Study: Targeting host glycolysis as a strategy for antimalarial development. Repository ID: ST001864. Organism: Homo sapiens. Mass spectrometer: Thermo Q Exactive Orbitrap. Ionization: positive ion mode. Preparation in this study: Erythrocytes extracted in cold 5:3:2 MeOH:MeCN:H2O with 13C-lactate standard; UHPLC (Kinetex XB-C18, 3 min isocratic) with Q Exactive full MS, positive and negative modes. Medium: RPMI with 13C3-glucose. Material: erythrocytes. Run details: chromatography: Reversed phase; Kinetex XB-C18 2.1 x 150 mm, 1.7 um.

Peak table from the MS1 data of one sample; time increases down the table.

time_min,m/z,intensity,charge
1.38,263.954,1.8e5,-
1.39,241.991,1.8e5,-
1.39,69.046,1.5e5,-
1.39,131.975,1.5e5,-
1.39,210.955,1.3e5,-
1.40,323.945,1.7e5,-
1.41,197.946,3.3e5,-
1.42,300.947,1.8e5,-
1.42,398.008,1.7e5,-
1.43,243.973,3.1e5,-
1.43,152.947,2.9e5,-
1.43,219.048,1.5e5,-
1.43,262.103,1.5e5,-
1.43,221.077,1.5e5,-
1.43,114.111,1.5e5,-
1.44,180.946,3.3e5,-
1.44,254.964,3.0e5,-
1.44,148.956,2.6e5,-
1.44,266.027,1.3e5,-
1.44,213.958,1.2e5,-
1.45,211.962,1.3e5,-
1.46,227.957,2.4e5,-
1.46,344.041,1.8e5,-
1.46,217.970,1.7e5,-
1.46,134.979,1.5e5,-
1.46,327.991,1.3e5,-
1.49,152.074,2.4e5,-
1.50,292.959,3.0e5,-
1.51,157.044,2.4e5,-
1.52,280.162,3.1e5,-
1.52,224.128,2.7e5,-
1.52,273.952,1.2e5,-
1.53,192.962,3.4e5,-
1.53,108.959,3.4e5,-
1.53,142.967,3.2e5,-
1.53,98.962,3.2e5,-
1.53,135.928,3.1e5,-
1.53,140.962,3.1e5,-
1.53,174.957,3.0e5,-
1.53,200.972,2.9e5,-
